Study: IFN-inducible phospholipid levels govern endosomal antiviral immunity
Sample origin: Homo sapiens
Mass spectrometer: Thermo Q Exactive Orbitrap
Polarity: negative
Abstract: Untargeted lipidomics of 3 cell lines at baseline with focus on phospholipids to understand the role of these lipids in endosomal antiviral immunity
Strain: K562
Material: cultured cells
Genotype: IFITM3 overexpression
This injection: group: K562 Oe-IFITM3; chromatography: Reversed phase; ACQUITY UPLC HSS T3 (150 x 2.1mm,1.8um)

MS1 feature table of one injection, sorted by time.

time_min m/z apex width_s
1.29 611.147 1.8e4 10
1.29 264.953 1.6e4 6
1.29 157.098 1.2e4 11
1.29 505.990 9.8e3 6
1.29 158.082 7.8e3 42
1.29 289.947 7.1e3 19
1.31 158.893 2.6e4 8
1.31 164.895 2.3e4 8
1.31 161.894 2.3e4 12
1.31 151.051 2.1e4 112
1.31 204.904 1.5e4 5
1.31 179.082 1.1e4 98
1.31 347.041 9.8e3 6
1.31 172.098 7.4e3 6
1.31 186.114 7.3e3 6
1.31 198.906 6.8e3 6
1.31 171.077 6.4e3 108
1.31 194.883 6.4e3 6
1.31 185.093 6.3e3 12
1.31 170.082 6.3e3 20
1.31 202.109 5.8e3 6
1.31 206.906 5.3e3 12
1.31 281.897 5.1e3 10
1.31 200.904 4.4e3 15
1.31 236.949 4.2e3 7
1.33 214.145 3.1e4 3
1.33 353.050 2.9e4 3
1.33 229.145 1.8e4 4
1.33 178.988 1.8e4 4
1.33 215.129 1.6e4 4
1.33 220.955 1.5e4 4
1.33 287.152 1.2e4 4
1.33 168.066 9.3e3 5
1.33 241.120 8.4e3 14
1.33 183.005 7.1e3 5
1.33 184.098 6.5e3 108
1.33 195.078 5.0e3 114
1.36 150.056 6.2e3 53
1.36 153.055 5.8e3 28
1.36 181.087 5.1e3 5
1.38 174.002 4.5e3 10
1.41 227.129 7.0e3 17
1.41 400.856 5.9e3 17
1.41 243.136 5.9e3 19
1.41 217.009 3.9e3 7
1.42 159.939 2.7e4 13
1.42 221.082 1.5e4 3
1.42 161.935 1.3e4 12
1.42 193.087 4.6e3 6
1.42 240.872 4.5e3 5
1.43 247.121 7.1e3 12
1.43 255.248 5.4e3 5
1.43 243.197 4.3e3 25
1.43 175.087 4.0e3 3
1.43 252.136 4.0e3 3
1.44 187.134 1.6e4 7
1.44 283.167 5.0e3 6
1.44 239.068 4.9e3 17
1.44 444.905 4.3e3 4
1.44 284.163 4.2e3 7
1.44 170.093 3.8e3 5
1.45 276.867 4.5e3 15
1.45 251.203 4.4e3 6
1.45 325.313 4.1e3 13
1.45 788.547 4.1e3 14
1.46 161.885 4.2e3 14
1.47 416.830 6.7e3 24
1.47 295.265 4.6e3 20
1.47 231.091 4.6e3 11
1.48 242.177 1.2e4 16
1.48 1365.976 3.8e3 7
1.49 484.838 4.5e3 15
1.49 438.812 4.2e3 16
1.49 255.247 4.8e3 2
1.50 500.812 6.2e3 22
1.50 402.919 4.4e3 5
1.51 587.310 6.7e3 3
1.51 305.070 5.7e3 11
1.51 253.182 5.4e3 38
1.51 178.943 3.9e3 4
1.52 257.152 7.9e3 84
1.52 160.976 4.3e3 13
1.53 385.966 5.1e3 7
1.54 394.848 6.2e3 21
1.54 340.860 5.6e3 20
1.54 208.984 4.6e3 5
1.55 478.830 7.3e3 14
1.55 304.941 4.3e3 17
1.55 352.863 4.1e3 17
1.56 336.889 2.2e4 27
1.56 456.849 8.9e3 17
1.56 253.145 6.3e3 7
1.56 152.035 5.1e3 21
1.56 236.949 4.6e3 8
1.56 152.046 4.5e3 17
1.56 194.938 4.3e3 9
1.56 296.163 4.1e3 5
1.58 212.094 6.8e3 3
1.58 296.870 4.9e3 6
1.58 197.082 4.2e3 13
1.58 181.087 3.8e3 20
1.58 201.113 7.7e3 23
1.58 302.904 4.1e3 12
1.58 472.822 4.0e3 5
1.58 156.056 3.9e3 17
1.58 238.157 3.9e3 18
1.58 165.086 3.8e3 12
1.59 354.853 4.8e3 34
1.59 186.122 4.1e3 29
1.60 318.878 9.6e3 26
1.60 237.975 5.4e3 10
1.61 576.807 4.3e3 9
1.61 311.137 3.9e3 26
1.62 150.889 1.4e4 43
1.62 236.141 1.2e4 110
1.62 316.855 4.4e3 9
1.62 222.089 4.4e3 30
1.63 242.185 4.8e3 4
1.64 239.913 4.3e3 8
1.65 255.074 4.7e3 23
1.65 195.103 4.4e3 26
1.66 199.893 6.3e3 81
1.66 356.848 4.5e3 4
1.66 338.837 4.5e3 12
1.66 233.105 4.2e3 13
1.66 209.082 3.8e3 3
1.66 201.078 3.8e3 15
1.67 195.114 9.6e3 117
1.67 258.037 5.4e3 4
1.67 336.880 4.8e3 38
1.68 329.198 8.5e3 4
1.68 243.126 6.5e3 66
1.68 152.071 6.2e3 99
1.68 355.851 5.6e3 47
1.68 229.182 5.0e3 37
1.68 444.906 4.3e3 4
1.68 192.959 4.3e3 9
1.68 188.011 4.3e3 4
1.68 1365.978 4.1e3 5
1.68 281.213 4.1e3 23
1.69 212.911 1.9e4 100
1.69 218.987 1.8e4 3
1.69 262.977 1.4e4 3
1.69 223.146 5.8e3 70
1.69 261.137 5.1e3 36
1.69 418.882 4.8e3 5
1.69 193.087 4.5e3 7
1.69 1281.004 4.2e3 6
1.69 246.126 3.9e3 15
1.70 225.150 1.9e4 4
1.70 178.884 7.2e3 47
1.70 434.866 4.8e3 25
1.70 181.947 4.7e3 49
1.70 371.824 4.6e3 9
1.70 194.938 4.3e3 16
1.71 201.150 8.6e3 20
1.71 788.547 4.7e3 5
1.71 385.966 3.8e3 7
1.72 188.866 7.9e3 36
1.72 308.163 4.0e3 6
1.73 601.326 2.6e4 3
1.73 151.040 1.7e4 7
1.73 221.130 6.6e3 114
1.73 255.248 5.2e3 8
1.73 393.964 4.5e3 8
1.73 284.163 4.3e3 8
1.73 250.867 3.9e3 8
1.74 314.907 9.6e3 23
1.74 175.952 4.3e3 5
1.74 519.857 4.0e3 2
1.74 212.130 3.9e3 8
1.75 299.084 7.9e3 3
1.75 272.849 6.8e3 29
1.75 264.136 4.2e3 24
1.76 199.098 6.7e3 8
1.76 177.067 5.2e3 51
1.76 338.837 5.2e3 5
1.76 202.940 4.3e3 34
1.76 206.981 4.3e3 11
1.76 225.114 3.9e3 3
1.78 189.864 6.6e3 81
1.78 236.949 4.7e3 26
1.78 181.857 4.5e3 46
1.79 182.861 1.4e4 67
1.79 377.916 7.9e3 27
1.79 211.851 5.8e3 69
1.79 325.313 4.0e3 9
1.79 165.078 3.8e3 5
1.80 437.854 5.3e3 33
1.80 255.248 5.3e3 3
1.80 399.981 4.1e3 8
1.81 160.976 5.2e3 12
1.81 251.203 5.1e3 50
1.81 202.109 4.4e3 29
1.81 436.856 4.0e3 5
1.81 270.976 3.9e3 5
1.82 196.895 1.7e4 64
1.82 182.857 9.6e3 67
1.82 152.886 4.7e3 33
1.83 176.859 1.3e4 74
1.83 179.860 1.1e4 76
1.83 209.850 9.7e3 49
1.83 252.136 5.1e3 28
1.83 284.163 4.3e3 8
1.83 156.056 4.0e3 4
1.83 156.103 3.8e3 12
1.83 295.265 5.4e3 17
1.83 221.105 4.2e3 13
1.83 258.902 4.1e3 6
1.84 214.153 4.9e3 33
1.84 188.093 4.4e3 12
1.84 184.859 4.4e3 32
1.84 197.082 4.0e3 17
1.85 257.177 1.1e4 5
1.85 241.073 5.3e3 10
1.85 207.125 4.0e3 4
1.85 242.185 3.9e3 9
1.86 380.176 2.8e4 3
1.86 214.847 5.2e3 94
1.86 316.855 4.7e3 18
1.86 305.070 4.4e3 18
1.86 369.160 3.9e3 8
1.87 253.146 2.2e4 4
1.87 209.155 1.9e4 3
1.87 174.861 1.8e4 83
1.87 208.849 8.4e3 20
1.87 387.028 4.6e3 21
1.87 331.001 4.4e3 4
1.87 356.848 4.4e3 4
1.87 165.086 4.2e3 8
1.87 249.150 4.0e3 9
1.87 291.009 3.9e3 5
1.88 180.859 2.7e4 83
1.88 201.941 4.3e3 35
1.89 153.055 4.7e3 16
1.89 287.152 4.3e3 34
1.89 308.163 4.1e3 5
1.89 1380.998 4.1e3 9
1.89 298.248 4.0e3 11
1.90 788.547 5.1e3 11
1.90 188.011 4.7e3 11
1.90 151.070 4.2e3 19
1.91 212.850 1.3e4 68
1.91 237.975 6.7e3 10
1.91 217.854 5.3e3 41
1.92 244.121 4.9e3 41
1.93 180.856 6.6e3 67
1.93 181.087 4.1e3 19
1.94 178.859 1.9e4 83
1.94 210.849 1.1e4 71
1.94 206.851 9.2e3 63
1.94 210.125 7.2e3 29
1.94 338.837 4.5e3 12
1.95 214.852 6.7e3 70
1.95 180.103 4.6e3 19
1.95 238.157 4.3e3 11
1.95 211.063 4.3e3 49
1.95 168.066 4.2e3 30
1.95 159.885 3.8e3 4
1.96 175.062 6.5e3 57
1.96 152.035 5.3e3 15
1.96 426.024 5.2e3 10
1.96 152.046 4.1e3 26
1.97 269.152 1.1e4 104
1.97 255.248 5.2e3 15
1.97 165.078 4.0e3 6
1.97 242.874 3.9e3 10
1.97 203.905 3.8e3 27
1.99 167.107 4.3e3 53
1.99 221.964 4.0e3 24
1.99 260.142 3.9e3 17
2.00 198.078 3.8e3 10
2.00 155.046 3.8e3 16
2.01 235.135 5.8e3 52
2.01 281.213 4.3e3 6
2.01 458.922 4.2e3 18
2.01 346.057 3.8e3 11
2.01 356.909 4.9e3 7
2.02 219.000 4.4e3 26
2.02 218.094 4.4e3 29
2.03 391.023 7.0e3 7
2.03 325.313 4.0e3 22
2.04 165.019 6.8e3 16
2.04 216.990 6.2e3 3
2.04 320.999 4.2e3 2
2.04 343.214 4.2e3 6
2.04 1380.997 4.1e3 9
2.05 193.098 7.3e3 45
2.05 235.121 6.8e3 10
2.05 283.168 6.5e3 36
2.05 201.078 4.8e3 17
2.05 459.920 4.8e3 40
2.05 305.024 4.5e3 9
2.05 284.163 4.0e3 12
2.06 192.078 7.7e3 42
2.06 262.157 6.2e3 59
2.06 175.952 4.6e3 15
2.06 296.887 4.3e3 15
2.07 253.145 4.1e3 8
2.08 1281.002 4.4e3 26
2.08 237.150 4.1e3 35
2.08 369.927 4.1e3 9
2.08 299.260 4.0e3 14
2.08 350.947 3.8e3 5
2.09 198.942 4.1e3 18
2.10 273.847 5.0e3 65
2.10 385.966 4.8e3 8
2.10 398.983 4.7e3 6
2.10 274.905 3.8e3 13
2.11 177.860 2.0e4 78
2.11 230.140 1.7e4 102
2.11 270.147 6.2e3 85
2.11 251.116 5.4e3 10
2.11 213.125 5.0e3 82
2.11 164.046 4.8e3 43
2.11 192.959 4.5e3 16
2.11 266.152 4.4e3 12
2.11 156.056 4.2e3 29
2.12 160.976 6.1e3 12
2.12 264.136 4.9e3 54
2.12 252.136 4.6e3 11
2.12 165.078 4.2e3 4
2.12 255.247 5.2e3 10
2.12 293.250 4.6e3 45
2.12 238.157 4.5e3 8
2.12 194.938 3.9e3 14
2.12 211.098 3.8e3 7
2.14 261.137 5.2e3 44
2.14 308.163 4.7e3 10
2.14 281.213 4.4e3 42
2.15 165.103 7.1e3 134
2.15 236.949 5.9e3 55
2.15 237.187 4.8e3 23
2.15 154.106 4.5e3 9
2.15 195.139 4.1e3 51
2.15 224.105 4.0e3 27
2.16 168.114 6.4e3 104
2.16 342.896 5.0e3 2
2.17 200.904 4.6e3 45
2.17 338.837 4.0e3 11
2.17 437.854 3.9e3 7
2.18 202.109 3.9e3 8
2.19 221.105 5.3e3 32
2.20 238.970 2.7e4 167
2.20 343.214 1.9e4 4
2.21 220.996 1.2e4 112
2.21 305.070 4.2e3 5
2.21 287.152 3.9e3 17
2.22 295.912 8.1e3 7
2.22 160.976 5.0e3 8
2.22 161.083 4.8e3 44
2.22 379.949 4.3e3 10
2.22 344.930 4.2e3 4
2.22 273.137 4.0e3 10
2.22 246.126 4.0e3 18
2.22 249.150 3.9e3 9
2.23 207.114 8.9e3 49
2.23 154.098 8.7e3 109
2.23 197.130 7.4e3 81
2.23 376.918 7.4e3 93
2.23 157.061 6.7e3 51
2.23 593.133 6.3e3 5
2.23 255.247 5.6e3 25
2.24 204.114 1.1e4 106
2.24 416.024 5.9e3 39
2.24 207.125 4.9e3 9
2.25 215.166 1.5e4 5
2.25 211.146 6.7e3 93
2.25 295.229 5.6e3 87
2.25 205.160 4.5e3 58
2.25 255.161 4.5e3 69
2.26 225.063 3.1e4 5
2.26 150.009 1.9e4 5
2.26 151.006 1.1e4 5
2.26 264.967 7.3e3 3
2.26 150.012 6.1e3 5
2.27 151.040 2.0e4 5
2.27 155.071 1.0e4 89
2.27 241.040 8.8e3 3
2.27 224.028 5.9e3 4
2.27 1365.975 4.1e3 7
2.28 237.975 7.6e3 18
2.28 161.072 5.8e3 77
2.28 249.137 5.4e3 50
2.28 225.026 4.9e3 2
2.28 226.120 4.5e3 44
2.28 152.035 4.3e3 27
2.29 168.920 4.6e3 12
2.30 246.982 6.6e3 5
2.30 177.103 6.0e3 95
2.30 187.889 3.9e3 9
2.30 258.914 3.8e3 5
2.32 312.974 2.7e4 4
2.32 205.110 1.5e4 108
2.32 408.171 6.5e3 3
2.32 247.121 6.4e3 57
2.32 199.109 3.8e3 6
2.33 211.109 1.8e4 121
2.33 169.098 1.4e4 89
2.33 169.062 7.4e3 81
